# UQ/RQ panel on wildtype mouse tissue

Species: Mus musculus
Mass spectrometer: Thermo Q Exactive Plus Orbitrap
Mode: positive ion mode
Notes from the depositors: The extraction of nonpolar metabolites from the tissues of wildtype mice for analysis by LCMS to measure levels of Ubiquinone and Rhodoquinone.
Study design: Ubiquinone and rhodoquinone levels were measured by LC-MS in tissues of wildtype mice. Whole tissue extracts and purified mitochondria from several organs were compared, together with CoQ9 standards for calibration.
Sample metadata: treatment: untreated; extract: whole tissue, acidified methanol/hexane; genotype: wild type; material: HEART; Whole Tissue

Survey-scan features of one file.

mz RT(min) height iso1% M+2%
763.611 1.45 2.1e4 - -
817.714 1.45 1.8e4 - -
870.708 1.46 1.4e4 - -
809.588 1.46 2.1e4 - -
752.540 1.46 1.1e4 - -
813.679 1.47 1.9e4 - -
931.527 1.47 1.4e4 - -
902.569 1.47 1.1e4 - -
767.549 1.47 1.1e4 - -
890.583 1.48 1.1e4 - -
813.696 1.48 2.1e4 - -
864.567 1.48 1.4e4 - -
845.677 1.48 1.1e4 - -
752.543 1.50 1.2e4 - -
780.567 1.50 1.3e4 - -
813.685 1.51 2.0e4 - -
833.592 1.52 1.4e4 - -
742.549 1.52 1.1e4 - -
693.524 1.53 1.1e4 - -
813.695 1.54 2.1e4 - -
719.542 1.54 1.4e4 - -
830.505 1.54 1.1e4 - -
767.556 1.55 1.2e4 - -
817.700 1.55 1.1e4 - -
857.585 1.56 1.5e4 - -
774.586 1.56 1.2e4 - -
870.707 1.56 1.4e4 - -
881.591 1.56 1.4e4 - -
774.597 1.57 1.4e4 - -
796.568 1.58 1.4e4 - -
870.697 1.58 1.7e4 - -
774.582 1.60 1.4e4 - -
730.570 1.62 1.7e4 - -
845.694 1.62 1.3e4 - -
752.535 1.64 1.2e4 - -
890.581 1.64 1.1e4 - -
616.177 1.65 2.7e4 - -
813.694 1.65 2.0e4 - -
817.716 1.66 1.6e4 - -
902.571 1.66 1.3e4 - -
617.180 1.66 1.2e4 - -
732.556 1.67 1.1e4 - -
817.700 1.67 1.1e4 - -
686.541 1.68 1.3e4 51 -
796.566 1.70 1.1e4 - -
845.679 1.71 1.3e4 - -
752.548 1.72 1.1e4 - -
817.714 1.72 1.4e4 - -
813.693 1.72 1.9e4 - -
860.520 1.73 1.3e4 - -
876.516 1.73 1.2e4 - -
864.563 1.74 1.1e4 - -
642.516 1.74 1.5e4 - -
944.485 1.74 1.4e4 61 -
722.508 1.74 1.1e4 - -
817.701 1.76 1.3e4 - -
830.517 1.77 1.1e4 - -
813.682 1.77 1.8e4 - -
771.560 1.81 1.3e4 - -
926.515 1.82 1.9e4 - -
817.716 1.82 1.6e4 - -
828.544 1.82 1.1e4 - -
833.590 1.82 1.2e4 - -
926.518 1.83 1.3e4 - -
830.529 1.84 1.1e4 - -
796.573 1.85 1.2e4 - -
813.696 1.87 1.9e4 - -
601.518 1.89 1.5e4 - -
845.679 1.89 1.3e4 - -
752.541 1.92 1.1e4 - -
846.627 1.92 1.1e4 54 -
881.591 1.93 1.2e4 - -
813.677 1.93 1.8e4 - -
870.699 1.94 1.6e4 - -
828.542 1.95 1.2e4 - -
796.570 1.95 1.3e4 - -
890.584 1.98 1.1e4 - -
813.693 1.98 2.0e4 - -
864.561 1.99 1.1e4 - -
767.551 2.00 1.1e4 - -
693.525 2.00 1.2e4 - -
890.584 2.02 1.1e4 - -
870.692 2.03 1.4e4 - -
814.666 2.05 1.1e4 - -
845.683 2.07 1.2e4 - -
870.699 2.08 1.7e4 - -
630.550 2.09 1.8e4 - -
907.601 2.09 1.2e4 - -
845.696 2.10 1.2e4 - -
817.716 2.12 1.5e4 - -
774.591 2.13 1.1e4 - -
864.569 2.14 1.2e4 - -
780.567 2.16 1.4e4 - -
833.242 2.16 1.1e4 - -
813.696 2.17 1.9e4 - -
870.701 2.17 1.5e4 - -
845.694 2.18 1.2e4 - -
881.592 2.20 1.1e4 - -
890.585 2.20 1.1e4 - -
722.507 2.22 1.1e4 64 -
845.693 2.23 1.3e4 - -
601.525 2.24 1.7e4 40 -
885.547 2.24 1.4e4 48 -
830.564 2.25 1.6e4 - -
745.560 2.25 1.9e4 - -
745.568 2.26 1.4e4 - -
813.679 2.27 1.7e4 - -
839.560 2.27 1.2e4 - -
870.695 2.29 1.5e4 - -
911.557 2.29 1.7e4 42 -
834.255 2.30 1.1e4 - -
832.592 2.32 2.3e4 - -
870.704 2.33 1.5e4 - -
686.200 2.33 1.1e4 - -
804.578 2.35 1.2e4 - -
870.692 2.36 1.4e4 - -
859.531 2.39 1.1e4 - -
846.626 2.41 1.3e4 - -
813.697 2.41 2.0e4 - -
931.529 2.41 1.1e4 - -
771.563 2.41 1.1e4 - -
870.701 2.47 1.6e4 - -
813.696 2.47 1.9e4 - -
845.680 2.47 1.3e4 - -
752.537 2.47 1.1e4 - -
864.568 2.48 1.3e4 - -
601.519 2.50 1.4e4 - -
722.507 2.51 1.1e4 - -
816.568 2.51 1.5e4 - -
845.698 2.51 1.3e4 - -
813.695 2.52 2.0e4 - -
601.518 2.53 1.3e4 - -
870.692 2.53 1.3e4 - -
814.670 2.54 1.1e4 - -
813.684 2.54 2.1e4 - -
804.577 2.55 1.4e4 37 -
911.555 2.56 1.8e4 - -
600.482 2.58 1.1e4 - -
817.716 2.60 1.7e4 - -
828.543 2.62 1.1e4 40 -
780.565 2.62 1.2e4 - -
830.560 2.63 1.8e4 - -
752.541 2.64 1.1e4 - -
686.200 2.66 1.2e4 - -
601.518 2.67 1.1e4 - -
864.570 2.68 1.1e4 - -
845.682 2.71 1.2e4 - -
601.526 2.71 1.3e4 - -
832.590 2.72 2.2e4 - -
601.519 2.73 1.2e4 - -
730.569 2.73 1.1e4 - -
680.486 2.78 1.3e4 - -
708.502 2.79 2.1e4 - -
601.522 2.80 1.6e4 - -
813.696 2.80 1.9e4 - -
752.540 2.81 1.1e4 - -
833.590 2.81 1.2e4 - -
846.626 2.81 1.1e4 - -
870.700 2.82 1.5e4 - -
814.678 2.83 1.2e4 - -
845.678 2.83 1.3e4 - -
813.689 2.86 2.1e4 - -
846.627 2.86 1.2e4 - -
813.698 2.87 1.8e4 - -
870.705 2.87 1.4e4 - -
752.542 2.92 1.2e4 - -
814.678 2.94 1.1e4 - -
885.547 2.94 1.3e4 - -
890.583 2.95 1.1e4 - -
870.696 2.96 1.6e4 - -
601.524 2.96 1.4e4 - -
870.703 2.97 1.4e4 - -
752.543 2.98 1.1e4 - -
708.502 2.99 2.0e4 - -
820.590 3.00 1.2e4 - -
925.511 3.04 1.8e4 - -
911.557 3.04 1.5e4 - -
601.518 3.04 1.1e4 - -
845.694 3.12 1.2e4 - -
780.566 3.21 1.3e4 - -
601.517 3.26 1.2e4 - -
820.589 3.28 1.2e4 - -
845.680 3.31 1.1e4 - -
845.695 3.39 1.3e4 - -
813.696 3.40 2.1e4 - -
752.547 3.41 1.5e4 - -
752.546 3.55 1.2e4 - -
845.679 3.59 1.1e4 - -
752.538 3.70 1.3e4 - -
846.630 3.74 1.1e4 - -
722.507 3.81 1.1e4 - -
865.576 3.84 1.1e4 - -
732.558 3.86 1.3e4 - -
863.564 3.88 1.7e4 72 -
885.548 3.88 1.4e4 - -
816.571 3.89 1.5e4 - -
882.605 3.90 1.4e4 - -
857.591 3.91 2.5e4 - -
630.551 3.91 1.8e4 - -
846.617 3.91 1.7e4 - -
